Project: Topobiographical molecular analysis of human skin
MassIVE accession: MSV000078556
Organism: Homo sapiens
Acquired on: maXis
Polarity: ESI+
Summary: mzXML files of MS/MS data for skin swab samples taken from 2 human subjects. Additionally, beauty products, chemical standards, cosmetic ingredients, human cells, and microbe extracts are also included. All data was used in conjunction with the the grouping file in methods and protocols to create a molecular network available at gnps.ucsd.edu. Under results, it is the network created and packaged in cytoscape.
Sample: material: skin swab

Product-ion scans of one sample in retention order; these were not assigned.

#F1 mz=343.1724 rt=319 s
(105.0336, 0.513)|(106.0376, 0.073)|(117.0693, 0.073)|(119.0851, 0.066)|(127.0066, 0.089)|(163.0754, 1.000)|(164.0782, 0.092)|(167.1076, 0.082)|(169.0823, 0.070)|(239.1799, 0.085)|(248.0367, 0.079)|(267.1653, 0.070)|(281.2497, 0.070)|(307.2609, 0.092)|(325.1994, 0.244)|(333.2234, 0.079)|(341.2675, 0.104)|(341.2968, 0.070)

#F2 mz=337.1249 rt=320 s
(154.1276, 0.036)|(171.0634, 0.042)|(177.1235, 0.040)|(195.0980, 0.057)|(200.0860, 0.036)|(211.0522, 0.036)|(214.0845, 0.039)|(233.0754, 0.036)|(246.2238, 0.036)|(259.1628, 0.036)|(269.1743, 0.045)|(282.1140, 0.042)|(285.9677, 0.039)|(293.0519, 0.036)|(319.2218, 0.043)|(321.2204, 0.046)|(329.1995, 0.039)|(335.2193, 1.000)

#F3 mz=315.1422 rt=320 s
(88.0775, 0.025)|(105.0330, 0.391)|(106.0369, 0.036)|(123.1220, 0.025)|(125.1335, 0.025)|(139.1113, 0.027)|(140.0651, 0.024)|(149.0594, 1.000)|(149.1300, 0.032)|(150.0618, 0.109)|(158.9812, 0.027)|(161.1348, 0.023)|(173.1162, 0.023)|(179.1350, 0.023)|(245.2260, 0.030)|(253.2559, 0.026)|(263.2346, 0.039)|(281.2480, 0.033)

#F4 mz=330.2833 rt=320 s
(105.0339, 0.285)|(106.0380, 0.023)|(133.0998, 0.021)|(145.1017, 0.015)|(147.1195, 0.016)|(149.0602, 1.000)|(149.1348, 0.015)|(150.0630, 0.077)|(155.1058, 0.054)|(161.1370, 0.014)|(211.1331, 0.025)|(215.1827, 0.014)|(241.1961, 0.025)|(277.2167, 0.041)|(294.2222, 0.021)|(295.2241, 0.041)|(296.2215, 0.014)|(312.2792, 0.017)

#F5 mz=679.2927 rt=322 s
(149.0577, 0.077)|(150.0609, 0.051)|(163.0746, 0.055)|(307.1702, 0.057)|(334.0937, 0.075)|(337.1051, 0.673)|(338.1084, 0.103)|(339.1023, 0.062)|(364.6906, 0.051)|(365.1344, 1.000)|(365.1799, 0.055)|(366.1360, 0.186)|(445.3460, 0.055)|(514.2375, 0.085)|(522.7993, 0.053)|(524.2324, 0.075)|(541.1418, 0.066)|(677.3852, 0.070)

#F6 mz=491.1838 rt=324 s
(105.0338, 0.102)|(149.0594, 0.166)|(150.0627, 0.017)|(160.9917, 0.037)|(178.9998, 0.037)|(197.0131, 0.021)|(249.0419, 0.032)|(267.0528, 0.033)|(327.0548, 0.015)|(334.0964, 1.000)|(335.0988, 0.123)|(336.0929, 0.021)|(345.0642, 0.025)|(353.0658, 0.018)|(371.0800, 0.073)|(372.0818, 0.018)|(475.1050, 0.156)|(476.1093, 0.037)

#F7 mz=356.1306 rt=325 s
(105.0335, 0.175)|(106.0418, 0.040)|(148.9751, 0.040)|(149.0595, 1.000)|(161.1344, 0.037)|(163.0753, 0.087)|(214.1746, 0.046)|(242.1131, 0.038)|(268.9458, 0.043)|(281.0995, 0.040)|(284.1815, 0.044)|(313.1404, 0.035)|(313.1651, 0.041)|(321.2435, 0.046)|(326.1507, 0.040)|(339.2554, 0.050)|(354.0737, 0.087)|(354.2285, 0.040)

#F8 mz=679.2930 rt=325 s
(129.0696, 0.028)|(145.0311, 0.030)|(197.0096, 0.029)|(213.1283, 0.032)|(227.0572, 0.032)|(242.0760, 0.027)|(337.1039, 0.364)|(338.1078, 0.154)|(359.2064, 0.027)|(365.1361, 1.000)|(366.1402, 0.159)|(367.1473, 0.031)|(369.1504, 0.027)|(372.1055, 0.031)|(417.2492, 0.031)|(439.1989, 0.028)|(659.3201, 0.028)|(675.2681, 0.028)

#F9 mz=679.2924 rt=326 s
(132.0687, 0.051)|(175.0154, 0.047)|(179.0977, 0.049)|(197.1296, 0.044)|(316.1383, 0.044)|(337.1053, 0.607)|(338.1027, 0.110)|(339.1055, 0.061)|(363.2072, 0.073)|(365.1344, 1.000)|(365.2302, 0.051)|(366.1380, 0.387)|(367.1434, 0.077)|(399.1446, 0.044)|(439.2822, 0.052)|(521.2635, 0.045)|(613.2933, 0.044)|(629.4117, 0.054)

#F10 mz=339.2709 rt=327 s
(93.8724, 0.014)|(105.0340, 0.013)|(106.0510, 0.013)|(107.0156, 0.013)|(109.0409, 0.013)|(149.0655, 0.016)|(177.0890, 0.022)|(211.0578, 0.020)|(212.0836, 0.015)|(227.0885, 0.015)|(240.1525, 0.016)|(275.1616, 0.029)|(311.1907, 0.022)|(323.2139, 0.015)|(337.0525, 0.015)|(337.1040, 1.000)|(337.1997, 0.019)|(337.2356, 0.029)

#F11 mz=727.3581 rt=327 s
(105.0684, 0.585)|(117.0688, 0.400)|(121.0962, 0.508)|(154.0756, 0.677)|(159.1125, 0.646)|(183.1164, 1.000)|(197.1339, 0.615)|(209.1125, 0.385)|(225.1608, 0.508)|(368.1997, 0.585)|(406.2214, 0.400)|(411.2759, 0.385)|(412.2523, 0.523)|(436.2827, 0.431)|(487.2293, 0.508)|(517.8101, 0.431)|(542.8182, 0.400)|(571.3068, 0.400)

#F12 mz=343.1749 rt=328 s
(105.0332, 0.569)|(106.0368, 0.093)|(107.0835, 0.051)|(135.1114, 0.076)|(138.1373, 0.054)|(144.0033, 0.059)|(145.1173, 0.061)|(163.0025, 0.054)|(163.0747, 1.000)|(164.0776, 0.100)|(165.0780, 0.064)|(166.0938, 0.054)|(170.0765, 0.059)|(172.1338, 0.064)|(185.1214, 0.056)|(195.1775, 0.054)|(301.1295, 0.054)|(335.1206, 0.056)

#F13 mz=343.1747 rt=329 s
(91.0543, 0.053)|(93.0708, 0.069)|(99.0430, 0.050)|(105.0346, 0.546)|(107.0876, 0.057)|(139.9709, 0.050)|(163.0758, 1.000)|(164.0763, 0.135)|(210.0337, 0.060)|(217.1384, 0.062)|(220.2375, 0.055)|(244.0942, 0.055)|(275.1045, 0.055)|(294.2478, 0.060)|(295.1831, 0.055)|(319.1648, 0.064)|(325.2573, 0.053)|(326.1436, 0.057)

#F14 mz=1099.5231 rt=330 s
(117.0702, 0.560)|(119.0829, 0.507)|(157.1014, 0.533)|(183.1168, 0.667)|(234.1351, 0.573)|(357.2297, 0.560)|(417.2421, 0.640)|(418.2444, 0.547)|(619.2885, 1.000)|(679.3049, 0.747)|(739.3322, 0.680)|(739.3421, 0.573)|(799.3474, 0.800)|(859.3785, 0.787)|(919.3990, 0.827)|(1095.5139, 0.587)|(1096.5085, 1.000)|(1097.5085, 0.707)

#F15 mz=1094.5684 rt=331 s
(107.0506, 0.732)|(141.0674, 0.643)|(181.1017, 0.571)|(193.1014, 0.696)|(195.1192, 0.804)|(205.0951, 0.732)|(229.1036, 0.571)|(299.1850, 0.714)|(314.2063, 0.590)|(417.2395, 1.000)|(537.2838, 0.607)|(778.3443, 0.643)|(799.3358, 0.607)|(919.3950, 0.875)|(957.4258, 0.893)|(979.4256, 0.590)|(1017.4513, 0.661)|(1018.4708, 0.679)

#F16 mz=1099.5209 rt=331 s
(155.0907, 0.762)|(207.1133, 0.489)|(235.1392, 0.614)|(271.1481, 0.409)|(303.1712, 0.398)|(357.2371, 0.375)|(417.2514, 0.477)|(478.2679, 0.602)|(679.3137, 0.375)|(680.3163, 0.421)|(739.3235, 0.421)|(799.3434, 0.637)|(859.3745, 0.409)|(860.3893, 0.534)|(919.4000, 0.682)|(1094.4891, 0.375)|(1095.5088, 1.000)|(1096.5150, 0.591)

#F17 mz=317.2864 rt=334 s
(95.0863, 0.227)|(97.1018, 0.271)|(105.0330, 0.373)|(109.1013, 0.108)|(125.1289, 0.113)|(127.0737, 0.110)|(137.1006, 0.122)|(141.1258, 0.138)|(149.0599, 1.000)|(150.0632, 0.163)|(151.1522, 0.113)|(163.1472, 0.110)|(179.1770, 0.133)|(235.2415, 0.113)|(245.2220, 0.138)|(246.2256, 0.116)|(263.2370, 0.232)|(281.2474, 0.185)

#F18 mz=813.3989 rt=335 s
(91.0504, 0.865)|(105.0713, 0.596)|(115.0556, 0.500)|(123.0800, 0.500)|(128.0618, 0.538)|(133.1018, 0.500)|(157.0977, 0.481)|(169.1003, 0.538)|(189.1250, 0.961)|(197.1311, 0.692)|(201.0940, 0.500)|(207.1017, 0.692)|(209.1252, 0.827)|(251.1800, 1.000)|(312.2014, 0.673)|(393.1962, 0.769)|(447.1434, 0.557)|(810.3963, 0.557)

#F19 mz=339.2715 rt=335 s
(147.1266, 0.029)|(149.1012, 0.029)|(155.0718, 0.029)|(191.0027, 0.032)|(279.2323, 0.029)|(285.2047, 0.029)|(292.1911, 0.028)|(294.2067, 0.031)|(295.0770, 0.029)|(300.1640, 0.029)|(311.6959, 0.032)|(317.1573, 0.032)|(321.0786, 0.033)|(329.1595, 0.029)|(335.4117, 0.040)|(337.0488, 0.031)|(337.1046, 1.000)|(337.2325, 0.043)

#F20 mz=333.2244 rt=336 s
(105.0333, 0.279)|(106.0390, 0.036)|(115.0236, 0.037)|(137.1040, 0.029)|(149.0592, 1.000)|(150.0629, 0.242)|(152.0118, 0.028)|(160.0761, 0.029)|(179.0019, 0.032)|(213.1544, 0.032)|(221.1058, 0.030)|(249.9599, 0.030)|(271.1563, 0.030)|(299.2760, 0.030)|(312.1876, 0.034)|(315.1910, 0.083)|(316.1900, 0.030)|(317.2529, 0.029)

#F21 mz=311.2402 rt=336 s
(107.0482, 0.046)|(109.1011, 0.114)|(127.1118, 0.048)|(132.0684, 0.046)|(135.0884, 0.053)|(153.0703, 0.046)|(160.0736, 0.048)|(163.1244, 0.048)|(164.1290, 0.046)|(195.1108, 0.050)|(195.1386, 0.055)|(245.9741, 0.046)|(247.2047, 0.050)|(275.2045, 0.135)|(277.2181, 0.080)|(293.2104, 1.000)|(294.2122, 0.230)|(296.2990, 0.063)

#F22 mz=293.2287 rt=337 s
(133.0985, 0.102)|(135.1137, 0.112)|(139.1128, 0.080)|(151.1105, 1.000)|(152.1127, 0.120)|(161.1344, 0.115)|(163.1117, 0.203)|(164.1214, 0.083)|(177.1259, 0.214)|(187.1124, 0.102)|(191.1056, 0.096)|(191.1392, 0.161)|(247.2042, 0.091)|(249.1809, 0.120)|(275.2033, 0.361)|(277.1837, 0.104)|(277.2126, 0.185)|(291.1913, 0.187)

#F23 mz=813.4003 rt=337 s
(93.0708, 0.828)|(105.0736, 0.772)|(107.0841, 0.772)|(119.0829, 0.714)|(121.0932, 0.743)|(157.0989, 0.714)|(161.1319, 1.000)|(167.0900, 0.914)|(223.0734, 0.772)|(251.1732, 0.800)|(334.1931, 0.714)|(362.2870, 0.772)|(399.2543, 0.800)|(503.3062, 0.828)|(573.2684, 0.886)|(633.2656, 0.914)|(732.3655, 0.943)|(811.4796, 0.828)

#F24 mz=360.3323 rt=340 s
(104.0697, 0.050)|(105.0331, 0.325)|(105.0735, 0.059)|(141.1236, 0.045)|(147.1171, 0.047)|(149.0650, 0.054)|(151.1503, 0.061)|(155.0026, 0.054)|(163.0757, 1.000)|(164.0794, 0.208)|(177.1033, 0.047)|(183.0308, 0.047)|(243.1291, 0.050)|(246.0272, 0.072)|(251.1592, 0.050)|(308.2515, 0.052)|(318.0540, 0.050)|(358.1624, 0.050)

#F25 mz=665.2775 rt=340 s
(95.0823, 0.065)|(108.0507, 0.062)|(127.0312, 0.065)|(192.0236, 0.076)|(221.0822, 0.062)|(223.0972, 0.062)|(227.0556, 0.065)|(297.1403, 0.081)|(299.0181, 0.062)|(337.1015, 0.482)|(338.1065, 0.151)|(339.1168, 0.073)|(351.1203, 1.000)|(352.1213, 0.286)|(353.1302, 0.086)|(365.1344, 0.146)|(453.2185, 0.065)|(663.3932, 0.067)

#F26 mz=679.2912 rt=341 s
(123.1198, 0.074)|(131.0834, 0.054)|(167.1410, 0.054)|(187.1423, 0.054)|(226.9478, 0.058)|(335.2053, 0.061)|(337.1047, 0.580)|(338.1050, 0.196)|(351.1195, 0.261)|(352.1180, 0.110)|(365.1351, 1.000)|(366.1388, 0.396)|(367.1484, 0.065)|(376.1900, 0.058)|(491.3577, 0.074)|(539.2201, 0.061)|(676.3817, 0.074)|(677.4207, 0.058)

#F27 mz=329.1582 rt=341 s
(83.9908, 0.061)|(104.9889, 0.054)|(105.0318, 0.237)|(119.0493, 0.152)|(121.0568, 0.051)|(123.0867, 0.059)|(149.0593, 1.000)|(150.0677, 0.066)|(163.0762, 0.318)|(175.0627, 0.054)|(234.1207, 0.061)|(239.9831, 0.054)|(285.0705, 0.051)|(292.1606, 0.059)|(293.2138, 0.059)|(294.2170, 0.054)|(295.2189, 0.059)|(299.2932, 0.054)

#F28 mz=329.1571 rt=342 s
(105.0342, 0.335)|(116.9982, 0.058)|(119.0499, 0.178)|(120.0504, 0.058)|(149.0594, 1.000)|(155.1090, 0.063)|(159.1191, 0.060)|(163.0761, 0.380)|(271.1154, 0.058)|(276.1344, 0.071)|(277.2111, 0.060)|(293.1743, 0.060)|(295.2290, 0.063)|(296.2327, 0.068)|(307.1387, 0.081)|(310.1323, 0.058)|(312.1244, 0.063)|(313.2425, 0.063)

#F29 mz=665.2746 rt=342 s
(119.0481, 0.051)|(149.0649, 0.057)|(164.1087, 0.051)|(171.1153, 0.051)|(237.0841, 0.051)|(252.0137, 0.053)|(325.2321, 0.048)|(337.1036, 0.725)|(338.1077, 0.136)|(339.1072, 0.101)|(351.1200, 1.000)|(352.0809, 0.048)|(352.1242, 0.343)|(353.1265, 0.092)|(361.2696, 0.048)|(425.2028, 0.051)|(528.2872, 0.064)|(663.4006, 0.077)

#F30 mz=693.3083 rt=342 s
(105.0358, 0.089)|(121.0602, 0.086)|(177.1075, 0.100)|(179.0909, 0.100)|(216.0643, 0.086)|(351.1177, 0.543)|(352.1212, 0.447)|(365.1363, 1.000)|(365.2602, 0.082)|(366.1399, 0.186)|(367.1360, 0.129)|(407.1652, 0.086)|(476.7339, 0.100)|(536.8357, 0.089)|(549.2999, 0.093)|(665.2866, 0.150)|(673.4609, 0.129)|(691.4425, 0.100)

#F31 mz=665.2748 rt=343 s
(133.0990, 0.052)|(135.1068, 0.050)|(150.0571, 0.052)|(166.1041, 0.046)|(171.0972, 0.046)|(235.1289, 0.046)|(241.1130, 0.048)|(256.0799, 0.050)|(256.9716, 0.048)|(337.1036, 0.879)|(338.1066, 0.185)|(341.2747, 0.050)|(343.2796, 0.048)|(351.1185, 1.000)|(352.1234, 0.314)|(353.1299, 0.048)|(365.1369, 0.058)|(609.4078, 0.050)

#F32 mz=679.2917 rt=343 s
(107.0486, 0.052)|(111.0831, 0.056)|(117.0370, 0.050)|(161.1320, 0.050)|(212.1542, 0.094)|(295.1490, 0.050)|(337.1034, 0.702)|(338.1096, 0.088)|(341.2123, 0.052)|(351.1224, 0.447)|(352.1192, 0.079)|(365.1347, 1.000)|(366.1404, 0.242)|(367.1386, 0.159)|(448.2586, 0.052)|(479.2611, 0.054)|(526.7302, 0.056)|(582.1848, 0.052)

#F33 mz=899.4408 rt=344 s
(91.0544, 0.545)|(107.0918, 0.485)|(119.0871, 0.924)|(182.1119, 0.682)|(185.1338, 0.727)|(221.1348, 0.576)|(235.1441, 0.863)|(277.1935, 0.970)|(337.2184, 0.515)|(458.2798, 0.530)|(480.2441, 0.576)|(539.2598, 0.651)|(599.2908, 0.470)|(818.3822, 1.000)|(819.3879, 0.742)|(895.4344, 0.667)|(896.4356, 0.667)|(897.4226, 0.606)

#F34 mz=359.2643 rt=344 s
(91.0600, 0.061)|(104.8973, 0.061)|(105.0335, 0.387)|(106.0379, 0.053)|(107.0920, 0.049)|(141.0575, 0.047)|(153.0901, 0.063)|(163.0755, 1.000)|(164.0766, 0.118)|(165.1011, 0.051)|(171.1388, 0.083)|(172.1026, 0.081)|(199.1344, 0.159)|(217.1438, 0.055)|(218.1387, 0.051)|(219.0736, 0.057)|(237.0751, 0.057)|(341.9547, 0.049)

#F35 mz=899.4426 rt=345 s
(121.1094, 0.546)|(123.0713, 0.509)|(145.0990, 0.618)|(157.0990, 0.764)|(167.0860, 0.709)|(193.0998, 0.600)|(211.1504, 0.673)|(235.1479, 0.564)|(277.1941, 0.909)|(337.2227, 0.509)|(378.1635, 0.527)|(406.2390, 0.546)|(519.2773, 0.764)|(539.2560, 0.964)|(599.2819, 0.564)|(600.2873, 1.000)|(659.3102, 0.600)|(896.4441, 0.582)

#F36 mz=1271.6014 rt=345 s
(129.0674, 0.459)|(195.1166, 0.482)|(285.1579, 0.400)|(589.3102, 0.400)|(732.3287, 0.412)|(851.3853, 0.424)|(911.4039, 0.577)|(912.4207, 0.412)|(972.4349, 0.435)|(1031.4528, 0.718)|(1032.4592, 0.400)|(1091.4635, 0.612)|(1092.4623, 1.000)|(1151.4861, 0.435)|(1211.5098, 1.000)|(1212.5145, 0.765)|(1267.5691, 0.671)|(1268.5869, 0.435)

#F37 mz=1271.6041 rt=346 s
(207.1133, 0.355)|(233.1230, 0.376)|(291.1700, 0.355)|(589.3271, 0.602)|(971.4083, 0.592)|(1031.4386, 0.398)|(1031.4717, 0.527)|(1091.4674, 0.861)|(1092.4568, 0.441)|(1093.4678, 0.409)|(1151.4786, 1.000)|(1152.4862, 0.678)|(1153.5048, 0.366)|(1211.5211, 0.699)|(1212.5117, 0.624)|(1267.5710, 0.420)|(1268.5709, 0.409)|(1269.5065, 0.387)

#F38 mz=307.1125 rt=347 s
(101.9853, 0.033)|(105.0323, 0.065)|(109.0281, 0.034)|(109.1013, 0.053)|(135.0819, 0.039)|(135.1137, 0.045)|(153.0897, 0.120)|(163.0751, 0.365)|(165.0891, 0.089)|(171.1008, 0.048)|(177.1250, 0.053)|(203.1435, 0.042)|(245.1895, 0.101)|(255.1325, 0.034)|(263.2008, 0.083)|(273.1844, 0.074)|(274.1853, 0.046)|(291.1949, 1.000)

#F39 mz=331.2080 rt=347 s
(97.9655, 0.036)|(105.0343, 0.247)|(106.0356, 0.092)|(109.1011, 0.081)|(147.1171, 0.039)|(149.0599, 1.000)|(149.1353, 0.033)|(150.0616, 0.092)|(151.1147, 0.033)|(163.1143, 0.037)|(167.1461, 0.033)|(237.2220, 0.036)|(249.2158, 0.034)|(279.1925, 0.033)|(279.2301, 0.047)|(280.1436, 0.042)|(312.0367, 0.033)|(315.1634, 0.037)

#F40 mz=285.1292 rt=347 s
(105.0340, 0.801)|(125.0979, 0.068)|(125.1290, 0.071)|(127.1051, 0.064)|(149.0989, 0.071)|(161.0966, 0.077)|(163.0752, 1.000)|(164.0772, 0.227)|(166.0836, 0.080)|(198.0184, 0.068)|(215.0630, 0.071)|(217.1940, 0.141)|(223.2041, 0.074)|(235.2056, 0.172)|(247.2469, 0.074)|(251.1989, 0.101)|(266.2592, 0.068)|(269.2100, 0.178)

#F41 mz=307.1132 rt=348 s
(105.0340, 0.443)|(107.0876, 0.128)|(135.0791, 0.104)|(153.0890, 0.087)|(163.0756, 0.970)|(164.0790, 0.093)|(165.0889, 0.175)|(175.1180, 0.101)|(179.1040, 0.142)|(219.1412, 0.077)|(245.1862, 0.235)|(246.1925, 0.087)|(257.0895, 0.120)|(263.2030, 0.112)|(273.1891, 0.175)|(289.1471, 0.087)|(291.1946, 1.000)|(292.1942, 0.178)

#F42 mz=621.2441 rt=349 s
(133.0990, 0.060)|(137.0924, 0.060)|(149.1062, 0.065)|(163.0770, 0.115)|(185.0835, 0.067)|(268.9589, 0.060)|(287.9616, 0.062)|(301.2192, 0.060)|(307.1597, 0.062)|(315.0505, 0.062)|(337.1054, 1.000)|(338.0536, 0.065)|(338.1099, 0.162)|(365.1328, 0.092)|(475.5755, 0.065)|(479.7952, 0.062)|(578.3672, 0.062)|(618.3567, 0.077)

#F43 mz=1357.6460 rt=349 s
(178.0880, 0.437)|(198.1333, 0.732)|(337.1768, 0.591)|(510.4750, 0.465)|(615.3356, 0.591)|(878.3969, 0.479)|(1057.4581, 0.620)|(1118.4836, 0.620)|(1177.4879, 0.747)|(1178.5214, 0.747)|(1237.5194, 0.972)|(1238.5334, 0.648)|(1239.5190, 0.578)|(1297.5477, 0.972)|(1298.5491, 0.704)|(1299.5338, 1.000)|(1353.6135, 0.620)|(1354.6068, 0.691)

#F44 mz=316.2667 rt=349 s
(91.0505, 0.045)|(105.0339, 0.304)|(106.0469, 0.064)|(107.0794, 0.041)|(109.1011, 0.043)|(149.0593, 1.000)|(150.0634, 0.122)|(151.0598, 0.053)|(174.1327, 0.051)|(217.1977, 0.041)|(229.0826, 0.038)|(235.1990, 0.041)|(249.0335, 0.038)|(284.1615, 0.038)|(297.7611, 0.039)|(301.0606, 0.053)|(314.2076, 0.043)|(314.2887, 0.043)

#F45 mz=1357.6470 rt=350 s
(142.0867, 0.248)|(495.2845, 0.279)|(496.2943, 0.225)|(615.3282, 0.279)|(937.4278, 0.271)|(997.4653, 0.325)|(1117.4741, 0.403)|(1118.5104, 0.232)|(1119.4779, 0.264)|(1177.5073, 0.264)|(1237.5280, 1.000)|(1238.5295, 0.667)|(1239.5258, 0.225)|(1297.5437, 0.845)|(1298.5494, 0.620)|(1352.6063, 0.302)|(1353.6067, 0.434)|(1354.5955, 0.256)

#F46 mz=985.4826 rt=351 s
(169.0996, 0.616)|(197.1290, 0.507)|(231.1184, 0.411)|(247.1231, 0.575)|(249.1643, 0.397)|(364.2299, 0.507)|(505.2708, 0.466)|(543.2678, 0.466)|(565.2766, 0.603)|(566.2669, 0.493)|(685.2979, 0.534)|(745.3448, 0.575)|(805.3654, 0.658)|(865.3939, 0.425)|(904.4310, 0.822)|(905.4232, 1.000)|(981.4670, 0.575)|(982.4651, 0.425)

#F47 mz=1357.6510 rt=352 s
(184.1299, 0.338)|(213.1254, 0.545)|(239.1460, 0.532)|(353.2011, 0.338)|(405.2457, 0.351)|(453.2808, 0.532)|(496.3169, 0.364)|(615.3241, 0.455)|(1058.4530, 0.377)|(1117.4657, 0.351)|(1118.4805, 0.506)|(1177.4983, 0.974)|(1178.5111, 0.702)|(1237.5234, 1.000)|(1238.5167, 0.481)|(1239.5231, 0.351)|(1297.5422, 0.883)|(1353.6124, 0.519)

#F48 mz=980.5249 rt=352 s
(105.0664, 0.544)|(143.0826, 0.544)|(181.1002, 0.441)|(185.1376, 0.471)|(187.1109, 0.795)|(195.1181, 0.544)|(197.1303, 0.412)|(199.1468, 0.632)|(205.1008, 0.412)|(207.1116, 0.588)|(223.1405, 0.603)|(261.1172, 0.456)|(303.2119, 0.750)|(363.2314, 0.780)|(423.2584, 0.412)|(843.4056, 0.530)|(903.4240, 1.000)|(904.4292, 0.632)

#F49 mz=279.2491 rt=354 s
(95.0859, 0.750)|(109.1016, 1.000)|(119.0865, 0.312)|(121.1000, 0.406)|(123.1177, 0.737)|(131.0861, 0.317)|(135.1161, 0.487)|(137.1329, 0.799)|(145.0980, 0.299)|(149.1323, 0.357)|(151.1474, 0.509)|(159.1175, 0.321)|(163.1133, 0.263)|(163.1458, 0.272)|(173.1328, 0.933)|(209.1537, 0.755)|(223.1693, 0.496)|(261.2207, 0.558)

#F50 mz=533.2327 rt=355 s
(105.0335, 0.164)|(160.9900, 0.026)|(163.0757, 0.117)|(164.0760, 0.019)|(179.0026, 0.030)|(295.0834, 0.012)|(359.0759, 0.016)|(362.1274, 1.000)|(363.1296, 0.093)|(364.1261, 0.028)|(381.1013, 0.022)|(399.1118, 0.029)|(503.1375, 0.292)|(504.1412, 0.094)|(505.1394, 0.018)|(506.1283, 0.010)

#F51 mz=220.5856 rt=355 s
(105.0341, 0.442)|(117.0018, 0.146)|(130.9811, 0.081)|(160.9906, 0.261)|(163.0737, 0.096)|(178.0005, 0.081)|(179.0008, 0.308)|(180.9974, 0.081)|(191.0157, 0.165)|(191.0549, 0.161)|(193.0446, 0.100)|(197.0115, 0.385)|(198.0242, 0.088)|(200.0574, 0.081)|(200.9955, 0.081)|(209.0641, 1.000)|(215.0212, 0.188)|(218.0688, 0.242)

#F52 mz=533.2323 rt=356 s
(105.0331, 0.207)|(106.0391, 0.082)|(163.0778, 0.101)|(178.9975, 0.078)|(223.1331, 0.054)|(245.0740, 0.050)|(275.1806, 0.054)|(325.2755, 0.050)|(341.0750, 0.056)|(362.1272, 1.000)|(363.1317, 0.210)|(399.1223, 0.060)|(503.1372, 0.268)|(504.1405, 0.112)|(505.1537, 0.058)|(506.2164, 0.065)|(521.1416, 0.063)|(531.3576, 0.099)

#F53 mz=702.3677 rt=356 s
(105.0333, 0.172)|(124.0859, 0.016)|(163.0752, 0.291)|(164.0808, 0.040)|(193.0999, 0.018)|(269.1222, 0.019)|(295.1663, 0.017)|(307.1704, 0.017)|(343.1541, 0.187)|(344.1565, 0.057)|(357.1473, 0.024)|(365.1360, 1.000)|(366.1369, 0.021)|(482.2072, 0.017)|(483.7191, 0.018)|(617.0328, 0.017)|(699.4399, 0.022)|(700.4501, 0.021)

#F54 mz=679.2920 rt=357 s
(163.0749, 0.020)|(165.0553, 0.014)|(198.0215, 0.017)|(219.1208, 0.014)|(281.9172, 0.014)|(335.2187, 0.026)|(337.1048, 1.000)|(338.1070, 0.174)|(339.1086, 0.022)|(363.2130, 0.017)|(365.1351, 0.591)|(366.1389, 0.133)|(367.1395, 0.024)|(411.2030, 0.017)|(441.2061, 0.023)|(471.2248, 0.015)|(611.3661, 0.014)|(677.4185, 0.016)

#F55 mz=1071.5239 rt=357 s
(129.0691, 0.754)|(157.1066, 0.606)|(211.1427, 0.606)|(257.1536, 0.721)|(337.1025, 0.688)|(389.2452, 0.688)|(509.2883, 0.574)|(531.2627, 0.590)|(591.2948, 0.688)|(690.3467, 0.557)|(711.3328, 0.705)|(771.3589, 0.934)|(772.3823, 0.754)|(831.3645, 0.787)|(891.3881, 0.852)|(951.4130, 0.623)|(1067.5168, 0.672)|(1068.5118, 1.000)

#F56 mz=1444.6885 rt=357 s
(366.1505, 0.374)|(432.2393, 0.313)|(503.2950, 0.350)|(581.3364, 0.313)|(739.8849, 0.313)|(763.4066, 0.313)|(1143.4955, 0.386)|(1203.5150, 0.615)|(1263.5502, 0.325)|(1323.5737, 1.000)|(1324.5618, 0.723)|(1324.6370, 0.313)|(1327.5210, 0.313)|(1383.5757, 0.964)|(1384.5977, 0.916)|(1385.5695, 0.337)|(1440.6538, 0.325)|(1441.6803, 0.482)

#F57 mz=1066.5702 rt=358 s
(119.0838, 0.500)|(131.0841, 0.412)|(145.1021, 0.397)|(147.1148, 0.426)|(197.1314, 0.544)|(207.1091, 0.662)|(209.1343, 0.735)|(221.1324, 0.647)|(225.1604, 0.559)|(245.1341, 0.456)|(273.1617, 0.559)|(311.0929, 0.412)|(389.2429, 0.647)|(651.3218, 0.397)|(711.3522, 1.000)|(831.3732, 0.574)|(891.3867, 0.588)|(989.4560, 0.721)

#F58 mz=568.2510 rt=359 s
(105.0338, 0.301)|(106.0374, 0.058)|(133.0882, 0.047)|(148.9582, 0.028)|(149.0594, 1.000)|(150.0635, 0.145)|(165.0909, 0.025)|(193.0860, 0.431)|(194.0883, 0.080)|(195.0926, 0.036)|(281.1664, 0.024)|(295.2242, 0.027)|(341.1038, 0.573)|(342.1061, 0.111)|(343.1045, 0.034)|(359.1114, 0.026)|(385.1241, 0.033)|(566.3264, 0.039)

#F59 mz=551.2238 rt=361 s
(105.0336, 0.341)|(106.0375, 0.062)|(145.0934, 0.024)|(149.0598, 1.000)|(150.0631, 0.099)|(151.0646, 0.023)|(164.0807, 0.040)|(193.0861, 0.342)|(194.0920, 0.067)|(315.7214, 0.025)|(337.1011, 0.035)|(341.1017, 0.122)|(342.1077, 0.093)|(385.1352, 0.037)|(387.1285, 0.024)|(508.9844, 0.024)|(541.5035, 0.025)|(549.3419, 0.025)

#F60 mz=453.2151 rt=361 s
(111.0139, 0.500)|(113.1357, 0.520)|(121.0627, 0.800)|(133.0856, 0.700)|(145.0192, 0.720)|(163.0762, 0.540)|(177.1152, 1.000)|(199.1252, 0.540)|(209.1127, 0.660)|(233.1948, 0.680)|(253.1419, 0.520)|(268.1443, 0.520)|(277.0934, 0.540)|(277.2181, 0.600)|(310.1919, 0.500)|(363.1694, 0.520)|(389.2047, 0.600)|(442.8025, 0.800)

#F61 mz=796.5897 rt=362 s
(117.0972, 0.522)|(179.1057, 0.587)|(209.1212, 0.587)|(214.1164, 0.500)|(233.1901, 1.000)|(238.2183, 0.522)|(259.1999, 0.522)|(262.1649, 0.522)|(277.2141, 0.652)|(353.2123, 0.522)|(365.1294, 0.565)|(399.0851, 0.500)|(413.8770, 0.565)|(637.4487, 0.522)|(719.4211, 0.543)|(776.1823, 0.543)|(779.5132, 0.956)|(780.5519, 0.565)

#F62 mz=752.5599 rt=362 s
(95.0512, 0.338)|(121.0634, 0.300)|(133.0865, 0.425)|(142.0818, 0.300)|(147.0800, 0.313)|(169.1029, 0.375)|(218.1122, 0.325)|(261.1447, 0.313)|(277.2076, 0.500)|(311.1907, 0.387)|(317.6888, 0.325)|(343.1874, 0.338)|(347.2697, 0.350)|(365.1244, 0.387)|(433.2231, 0.325)|(615.3541, 0.350)|(735.4826, 1.000)|(736.4868, 0.625)

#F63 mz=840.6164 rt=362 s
(133.0862, 0.518)|(167.1487, 0.500)|(186.1367, 0.463)|(233.1926, 1.000)|(240.0878, 0.444)|(277.2084, 0.555)|(287.1523, 0.463)|(298.1763, 0.463)|(322.7591, 0.518)|(323.1378, 0.481)|(369.3453, 0.463)|(375.2227, 0.537)|(463.2507, 0.463)|(499.0275, 0.611)|(514.3772, 0.481)|(544.2322, 0.481)|(638.4481, 0.463)|(823.5372, 0.704)

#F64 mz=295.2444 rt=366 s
(147.1161, 0.096)|(149.1343, 0.072)|(151.1117, 0.522)|(152.1156, 0.080)|(161.1310, 0.100)|(165.0887, 0.059)|(171.1153, 0.080)|(175.1124, 0.104)|(207.1402, 0.060)|(231.1736, 0.059)|(231.2110, 0.129)|(232.2138, 0.088)|(241.1988, 0.105)|(249.2206, 0.117)|(259.2047, 0.151)|(277.2165, 1.000)|(278.2188, 0.243)|(279.2262, 0.069)

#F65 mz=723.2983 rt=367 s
(105.0297, 0.013)|(321.1822, 0.013)|(344.2381, 0.013)|(366.1387, 0.016)|(369.1238, 0.014)|(381.1096, 1.000)|(381.7913, 0.013)|(382.1139, 0.271)|(383.1120, 0.179)|(384.1107, 0.025)|(387.2224, 0.014)|(399.2448, 0.013)|(404.7256, 0.015)|(411.2317, 0.013)|(488.7609, 0.013)|(503.3040, 0.013)|(546.8423, 0.013)|(550.7690, 0.015)

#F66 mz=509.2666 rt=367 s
(105.0338, 0.183)|(160.9940, 0.054)|(163.0740, 0.256)|(164.0790, 0.069)|(197.0845, 0.045)|(283.0287, 0.054)|(310.1184, 0.045)|(319.0477, 0.066)|(362.1268, 1.000)|(363.1308, 0.097)|(369.2422, 0.045)|(381.0972, 0.117)|(386.1082, 0.063)|(399.1146, 0.165)|(400.1237, 0.066)|(490.3755, 0.048)|(503.1411, 0.109)|(504.1357, 0.048)

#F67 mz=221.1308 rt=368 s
(105.0329, 1.000)|(106.0379, 0.268)|(116.9990, 0.147)|(132.9729, 0.083)|(160.9945, 0.204)|(161.9913, 0.083)|(163.0770, 0.532)|(163.1092, 0.079)|(164.0769, 0.162)|(165.9888, 0.072)|(178.9985, 0.087)|(191.0159, 0.087)|(197.0089, 0.189)|(200.0578, 0.102)|(209.0220, 0.083)|(215.0237, 0.064)|(218.0652, 0.087)|(219.0235, 0.072)

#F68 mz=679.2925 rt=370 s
(105.0318, 0.027)|(128.9861, 0.021)|(148.0882, 0.022)|(155.0670, 0.020)|(280.6997, 0.018)|(283.1837, 0.020)|(319.1870, 0.039)|(320.1956, 0.030)|(337.1041, 0.447)|(337.2040, 0.054)|(338.1050, 0.078)|(355.2258, 0.024)|(365.1361, 1.000)|(366.1401, 0.228)|(367.1415, 0.057)|(537.3612, 0.019)|(676.2956, 0.021)|(677.4196, 0.025)

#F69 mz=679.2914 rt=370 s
(95.0009, 0.013)|(95.0843, 0.011)|(151.9875, 0.011)|(164.0772, 0.016)|(237.8043, 0.012)|(292.1676, 0.012)|(337.1049, 0.455)|(337.2107, 0.025)|(338.1057, 0.083)|(339.1118, 0.023)|(351.1788, 0.017)|(365.1359, 1.000)|(366.1398, 0.257)|(367.1425, 0.024)|(402.0740, 0.012)|(445.1405, 0.012)|(455.3208, 0.012)|(645.3674, 0.014)

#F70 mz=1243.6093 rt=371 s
(153.0655, 0.373)|(189.0787, 0.373)|(197.1298, 0.507)|(209.1313, 0.333)|(269.1906, 0.360)|(561.3342, 0.360)|(719.3502, 0.387)|(763.3312, 0.387)|(766.7995, 0.347)|(812.3242, 0.387)|(1005.4540, 0.480)|(1063.4738, 0.507)|(1064.4557, 0.387)|(1123.4866, 0.773)|(1124.4802, 0.680)|(1183.5162, 1.000)|(1239.5883, 0.453)|(1240.5812, 0.840)

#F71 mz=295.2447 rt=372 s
(105.0698, 0.125)|(107.0823, 0.115)|(109.0651, 0.105)|(117.0679, 0.138)|(123.0760, 0.109)|(135.0814, 0.128)|(135.1184, 0.118)|(149.1355, 0.145)|(151.1101, 0.220)|(161.1324, 0.171)|(163.1517, 0.125)|(181.1296, 0.132)|(184.0975, 0.099)|(221.1538, 0.168)|(241.1938, 0.250)|(249.2220, 0.309)|(277.2166, 1.000)|(278.2193, 0.266)

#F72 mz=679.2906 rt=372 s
(125.0146, 0.026)|(158.1400, 0.025)|(164.0770, 0.028)|(165.1650, 0.023)|(232.8265, 0.024)|(243.1526, 0.023)|(261.1737, 0.024)|(337.1029, 0.480)|(337.1956, 0.043)|(338.1075, 0.116)|(339.1128, 0.023)|(365.0551, 0.024)|(365.1338, 1.000)|(366.1407, 0.170)|(367.1386, 0.035)|(491.3315, 0.026)|(516.5532, 0.024)|(677.4001, 0.027)

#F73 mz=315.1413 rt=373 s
(91.0513, 0.048)|(105.0334, 0.345)|(132.0458, 0.043)|(149.0241, 0.076)|(149.0589, 1.000)|(150.0302, 0.050)|(150.0622, 0.172)|(151.0231, 0.045)|(179.1802, 0.050)|(181.1284, 0.048)|(185.1538, 0.048)|(189.1661, 0.058)|(191.0715, 0.048)|(263.2390, 0.081)|(279.2250, 0.045)|(286.1929, 0.048)|(313.0912, 0.045)|(313.2038, 0.045)

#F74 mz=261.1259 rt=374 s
(95.0881, 0.815)|(121.0656, 0.926)|(123.1220, 0.852)|(139.0714, 0.778)|(162.1304, 1.000)|(219.2089, 0.852)|(227.1652, 0.852)|(245.2238, 0.704)|(258.2481, 0.778)
